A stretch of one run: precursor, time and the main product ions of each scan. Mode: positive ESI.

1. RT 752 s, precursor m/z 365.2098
# m/z  I(rel)
120.079  168
130.083  434
141.058  166
141.103  168
147.111  260
157.099  474
158.094  160
169.092  162
185.090  238
185.165  1000
213.160  796
222.125  123
226.119  189
238.116  177
244.140  196
245.121  157
250.134  194
256.127  194
262.138  394
264.889  130
278.868  136
284.127  398
292.854  123
293.867  132
300.114  132
302.124  140
306.084  128
314.690  123
333.176  234
356.207  549
356.703  247
361.941  134
362.929  145
365.211  796

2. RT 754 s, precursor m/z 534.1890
# m/z  I(rel)
120.081  223
121.081  74
160.044  237
161.039  86
166.084  81
176.039  90
178.053  214
186.016  81
188.069  206
192.068  77
204.034  1000
205.035  95
206.038  75
213.045  140
222.044  426
223.044  69
240.056  153
278.074  84
286.957  71
324.096  88
351.100  136
369.111  738
370.117  248
379.069  72
387.121  113
388.116  72
391.107  86
395.093  115
423.802  75
428.841  91
445.376  70
450.800  72
457.920  70
464.859  84
469.327  70
527.607  70

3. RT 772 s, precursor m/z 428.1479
# m/z  I(rel)
100.020  58
112.021  59
114.038  190
129.101  58
131.074  145
140.017  344
141.015  62
141.103  49
152.055  83
154.060  58
158.027  134
164.053  263
167.082  48
173.072  79
175.090  75
179.060  53
180.044  66
184.007  164
195.032  49
198.066  71
207.059  92
207.087  65
208.054  48
245.066  50
249.112  56
251.049  56
267.155  51
270.035  90
288.059  116
290.898  58
330.185  49
333.099  48
364.825  53
365.082  51
384.164  57
428.149  1000

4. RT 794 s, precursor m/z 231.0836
# m/z  I(rel)
115.003  44
116.066  40
124.970  48
140.921  146
144.100  78
146.911  41
149.915  46
152.050  58
154.961  53
155.926  47
157.942  44
158.929  40
161.957  49
164.925  61
173.080  70
173.929  108
182.938  47
183.938  82
185.899  40
186.923  56
187.062  51
189.011  55
191.946  51
192.943  45
193.924  49
194.146  47
194.904  86
203.916  50
204.903  76
205.917  49
205.974  46
210.055  41
212.922  75
214.911  58
229.118  49
231.085  1000

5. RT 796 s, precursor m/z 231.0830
# m/z  I(rel)
116.071  201
116.929  58
140.917  81
146.924  61
147.954  61
148.083  66
155.917  157
157.107  65
158.925  81
164.928  73
165.920  45
168.929  76
173.080  40
173.932  59
176.888  62
182.934  158
184.928  73
186.926  86
191.940  110
194.911  75
197.908  57
200.948  51
203.919  90
204.915  59
208.955  45
212.917  144
214.916  47
219.920  71
229.155  80
231.084  1000

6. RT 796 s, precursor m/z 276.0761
# m/z  I(rel)
127.999  161
129.099  94
134.942  59
140.919  55
143.112  98
156.004  81
162.939  58
164.929  91
180.945  222
181.954  81
183.989  63
188.970  80
194.912  102
196.067  85
198.929  799
199.925  116
200.926  61
208.922  52
214.918  72
215.935  80
216.942  868
217.943  187
218.946  76
225.909  70
230.905  70
230.935  179
234.952  1000
235.945  174
236.955  56
239.886  101
241.956  61
248.940  63
252.960  154
257.965  139
270.058  83
276.077  131

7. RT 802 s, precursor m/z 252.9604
# m/z  I(rel)
96.988  65
106.961  68
136.954  117
138.963  94
142.030  70
145.908  69
154.957  66
158.930  72
163.966  187
172.961  108
174.946  56
178.921  57
180.911  90
185.904  179
188.899  76
193.938  63
194.907  97
196.912  64
198.929  637
199.927  127
200.942  114
203.918  112
211.899  64
212.915  110
214.920  110
216.941  757
217.087  66
217.934  140
218.943  91
221.915  123
227.948  87
230.931  99
232.938  110
234.949  1000
235.950  206
236.947  126

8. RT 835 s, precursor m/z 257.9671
# m/z  I(rel)
97.960  201
106.965  182
133.984  160
140.919  226
144.914  182
180.916  138
191.916  135
194.912  313
196.953  151
198.929  536
201.903  129
208.955  194
212.922  317
214.919  354
216.935  643
217.925  248
230.931  348
231.930  129
232.930  345
232.956  285
234.951  1000
235.935  141
236.943  157
239.960  151
247.095  201
250.939  119
252.964  125

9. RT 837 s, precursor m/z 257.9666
# m/z  I(rel)
88.954  325
124.974  168
158.926  234
161.013  199
180.910  140
186.920  238
191.958  227
194.900  287
194.928  234
196.783  199
196.992  206
198.932  930
199.925  259
200.933  231
208.840  213
212.920  273
216.943  1000
217.933  140
218.942  133
222.939  154
230.926  294
234.950  787
235.942  182
236.944  311
239.961  154
252.958  133
257.968  269

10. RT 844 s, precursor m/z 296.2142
# m/z  I(rel)
100.074  43
114.092  43
116.068  190
116.104  54
132.013  43
139.105  44
140.914  115
141.128  49
142.139  46
154.020  51
158.120  101
159.116  93
165.132  60
166.180  43
170.926  65
174.146  40
179.144  101
185.908  43
198.930  78
213.884  46
214.917  215
217.917  47
222.875  44
224.901  46
232.925  99
237.934  44
238.172  43
240.917  46
242.897  63
255.846  44
257.246  74
258.914  63
269.912  83
272.915  72
276.898  51
296.215  1000

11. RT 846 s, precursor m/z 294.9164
# m/z  I(rel)
98.097  223
113.061  321
114.093  182
116.069  543
116.108  258
123.111  141
158.117  1000
158.930  134
159.113  127
171.132  139
176.140  141
182.152  354
198.189  199
200.938  153
214.922  239
215.885  148
216.169  141
219.031  136
230.928  144
232.923  239
233.899  218
238.178  505
238.855  141
239.944  144
242.905  194
245.012  172
257.240  189
259.042  165
267.201  139
269.866  136
270.918  148
273.806  163
276.904  187
281.041  144
286.701  163
291.793  139

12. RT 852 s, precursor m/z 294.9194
# m/z  I(rel)
69.964  56
98.096  156
100.077  121
111.079  70
113.061  123
114.089  78
116.072  173
116.105  156
117.070  74
123.117  117
124.113  84
143.098  77
153.154  59
156.140  103
158.118  1000
159.120  184
160.127  62
165.130  162
170.126  75
170.160  82
179.142  115
182.151  98
183.153  96
198.187  83
214.920  135
225.148  90
232.930  75
238.173  279
257.246  72
258.191  91
265.095  57
267.192  57
276.912  65
284.226  83
287.210  88
294.923  74

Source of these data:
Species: Homo sapiens
MS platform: maXis
Study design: Metabolomics of human cystic fibrosis lung tissue samples analysed by mass spectrometry.
Run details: clinical group: cystic fibrosis; method: maXis instrument; material: lung tissue
Dataset: CysticFibrosis LungTissue
Accession: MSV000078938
